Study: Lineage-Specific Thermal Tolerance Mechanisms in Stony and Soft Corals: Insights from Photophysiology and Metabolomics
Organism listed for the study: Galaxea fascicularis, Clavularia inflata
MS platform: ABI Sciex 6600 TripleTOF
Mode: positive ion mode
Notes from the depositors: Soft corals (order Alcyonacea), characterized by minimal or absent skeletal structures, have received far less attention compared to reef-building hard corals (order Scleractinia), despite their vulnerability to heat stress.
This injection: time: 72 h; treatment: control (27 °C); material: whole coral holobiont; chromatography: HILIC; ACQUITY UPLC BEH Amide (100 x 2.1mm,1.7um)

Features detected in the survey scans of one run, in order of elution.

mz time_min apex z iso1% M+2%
347.145 6.25 1.2e7 - - -
176.128 6.26 1.0e7 1 11 -
118.058 6.26 6.6e6 - - -
193.053 6.26 5.8e6 - - -
274.126 6.26 4.6e6 - - -
215.052 6.26 3.7e6 - - -
126.077 6.28 6.0e6 - - -
245.150 6.28 1.1e6 - - -
99.044 6.29 8.0e6 - - -
180.073 6.29 4.4e6 - - -
71.013 6.29 1.2e6 - - -
180.979 6.29 1.2e6 - - -
158.081 6.29 1.1e6 - - -
232.168 6.30 7.7e6 - - -
114.091 6.30 4.9e6 - - -
145.133 6.30 1.3e6 - - -
83.060 6.31 7.5e6 - - -
118.086 6.31 2.9e6 - - -
220.118 6.32 8.9e6 1 9 -
80.050 6.32 2.3e6 - - -
238.129 6.33 1.2e7 1 14 -
188.128 6.33 8.5e6 1 8 -
234.097 6.33 4.0e6 - - -
84.056 6.33 3.1e6 - - -
162.112 6.34 1.4e7 1 7 -
112.062 6.34 4.4e6 - - -
190.144 6.34 1.5e6 - - -
200.128 6.34 1.3e6 - - -
101.060 6.35 6.8e6 - - -
98.071 6.35 6.4e6 - - -
110.071 6.35 4.7e6 - - -
95.060 6.35 2.8e6 - - -
217.154 6.35 2.1e6 - - -
303.155 6.35 1.2e6 - - -
116.107 6.35 1.1e6 - - -
208.118 6.35 1.1e6 - - -
280.092 6.36 1.5e7 1 8 -
131.034 6.36 9.6e6 - - -
163.079 6.36 6.9e6 - - -
221.019 6.36 1.6e6 - - -
359.963 6.36 1.3e6 - - -
236.149 6.36 1.2e6 - - -
148.061 6.37 1.3e7 1 7 -
261.108 6.37 6.6e6 1 13 -
286.151 6.37 5.9e6 1 13 -
84.045 6.37 5.6e6 - - -
101.071 6.37 3.8e6 - - -
214.006 6.37 3.7e6 - - -
114.091 6.37 3.7e6 - - -
239.026 6.37 2.6e6 - - -
296.066 6.37 2.3e6 - - -
296.009 6.37 2.2e6 - - -
243.098 6.37 2.1e6 - - -
270.110 6.37 1.7e6 - - -
253.999 6.37 1.4e6 - - -
425.935 6.37 1.1e6 - - -
292.092 6.37 1.1e6 - - -
130.050 6.39 6.7e6 1 6 -
171.076 6.39 4.9e6 - - -
100.051 6.39 4.4e6 - - -
125.082 6.39 3.3e6 - - -
303.119 6.39 2.0e6 - - -
214.144 6.39 1.4e6 - - -
319.970 6.39 1.3e6 - - -
235.093 6.39 1.2e6 - - -
329.058 6.39 1.1e6 - - -
347.145 6.40 1.6e7 1 16 -
147.077 6.40 1.7e6 - - -
102.055 6.40 1.5e6 - - -
175.071 6.41 7.1e6 1 6 -
190.108 6.41 3.5e6 - - -
193.120 6.41 2.5e6 - - -
248.095 6.41 2.4e6 - - -
208.064 6.41 1.2e6 - - -
229.119 6.41 1.2e6 - - -
144.102 6.42 5.2e6 1 9 -
174.124 6.42 4.7e6 - - -
282.118 6.42 4.6e6 - - -
187.072 6.42 2.3e6 - - -
262.129 6.43 4.4e6 - - -
189.124 6.43 1.7e6 - - -
223.108 6.43 1.2e6 - - -
276.144 6.44 1.3e7 1 12 -
192.069 6.44 1.3e6 - - -
242.114 6.44 1.2e6 - - -
289.139 6.44 1.1e6 - - -
118.086 6.45 7.6e6 1 5 -
124.087 6.45 3.3e6 - - -
126.078 6.46 9.3e6 - - -
112.062 6.46 4.4e6 - - -
665.267 6.46 4.1e6 1 28 -
679.282 6.46 3.6e6 1 32 -
540.219 6.46 3.1e6 1 26 -
158.118 6.46 2.5e6 - - -
437.153 6.46 1.8e6 - - -
554.235 6.46 1.8e6 - - -
415.171 6.46 1.6e6 - - -
423.138 6.46 1.5e6 - - -
549.219 6.46 1.1e6 - - -
383.145 6.46 1.1e6 - - -
205.120 6.47 1.8e6 - - -
127.073 6.47 1.6e6 - - -
192.138 6.47 1.4e6 - - -
198.053 6.47 1.2e6 - - -
538.175 6.47 1.1e6 - - -
99.055 6.48 5.9e6 - - -
110.071 6.48 5.3e6 - - -
182.079 6.48 4.8e6 1 10 -
96.056 6.48 4.4e6 - - -
184.058 6.50 5.2e6 - - -
203.053 6.50 3.3e6 - - -
219.109 6.52 1.6e6 - - -
201.087 6.53 5.6e6 1 9 -
192.114 6.53 3.9e6 - - -
97.076 6.53 3.8e6 - - -
127.073 6.53 1.7e6 - - -
112.062 6.54 5.0e6 - - -
114.091 6.54 4.0e6 - - -
270.156 6.54 3.3e6 - - -
148.097 6.54 2.5e6 - - -
137.082 6.54 1.4e6 - - -
192.112 6.55 3.5e6 - - -
132.077 6.55 1.8e6 - - -
371.204 6.55 1.3e6 - - -
110.071 6.58 5.6e6 - - -
241.119 6.58 1.4e6 - - -
261.145 6.59 1.1e7 - - -
322.150 6.59 6.4e6 1 14 -
96.056 6.59 5.0e6 - - -
136.087 6.61 2.0e6 - - -
273.145 6.62 1.9e6 - - -
250.128 6.62 1.4e6 - - -
268.139 6.63 3.1e6 - - -
218.139 6.63 2.5e6 - - -
126.078 6.64 9.9e6 - - -
189.114 6.64 1.2e6 - - -
112.062 6.65 5.5e6 - - -
110.071 6.65 5.4e6 - - -
329.007 6.65 3.3e6 1 20 -
158.092 6.66 5.0e6 - - -
247.129 6.66 1.2e6 - - -
126.078 6.69 9.5e6 - - -
483.061 6.69 2.3e6 - - -
232.166 6.69 1.1e6 - - -
91.050 6.71 1.9e6 - - -
174.113 6.74 3.6e6 - - -
415.171 6.74 1.4e6 - - -
88.076 6.75 2.4e6 - - -
164.921 6.76 3.1e6 - - -
126.078 6.78 1.0e7 - - -
112.062 6.78 5.6e6 - - -
82.065 6.78 3.0e6 - - -
502.771 6.78 1.8e6 - - -
128.071 6.78 1.7e6 - - -
347.145 6.78 1.2e6 - - -
142.939 6.79 4.3e6 - - -
382.837 6.79 2.4e6 - - -
480.792 6.79 1.9e6 - - -
404.820 6.79 1.7e6 - - -
376.820 6.79 1.6e6 - - -
401.869 6.79 1.5e6 - - -
281.920 6.79 1.2e6 - - -
297.897 6.79 1.2e6 - - -
475.837 6.79 1.2e6 - - -
378.853 6.79 1.1e6 - - -
202.997 6.81 2.8e6 - - -
218.975 6.81 1.6e6 - - -
518.751 6.81 1.2e6 - - -
276.964 6.81 1.1e6 - - -
426.802 6.82 1.5e6 - - -
284.870 6.83 1.0e7 - - -
546.753 6.83 2.8e6 - - -
540.734 6.83 1.4e6 - - -
194.118 6.83 1.2e6 - - -
303.902 6.84 4.4e6 - - -
524.771 6.84 3.4e6 - - -
502.788 6.84 2.6e6 - - -
764.663 6.84 2.2e6 - - -
786.646 6.84 2.0e6 - - -
311.116 6.84 1.6e6 - - -
808.625 6.84 1.4e6 - - -
259.937 6.84 1.2e6 - - -
344.929 6.84 1.2e6 - - -
759.711 6.84 1.1e6 - - -
802.615 6.84 1.1e6 - - -
565.783 6.84 1.1e6 - - -
321.913 6.84 1.1e6 - - -
236.113 6.85 6.0e6 1 10 -
319.880 6.85 1.6e6 - - -
209.048 6.86 1.2e7 1 7 -
100.076 6.86 9.2e6 - - -
325.884 6.86 1.9e6 - - -
389.203 6.86 1.2e6 - - -
177.114 6.86 1.1e6 - - -
99.055 6.87 6.1e6 - - -
306.852 6.88 3.1e6 - - -
491.224 6.91 4.0e6 1 19 -
151.035 6.91 1.7e6 - - -
328.834 6.91 1.0e6 - - -
295.129 6.92 7.0e6 1 13 -
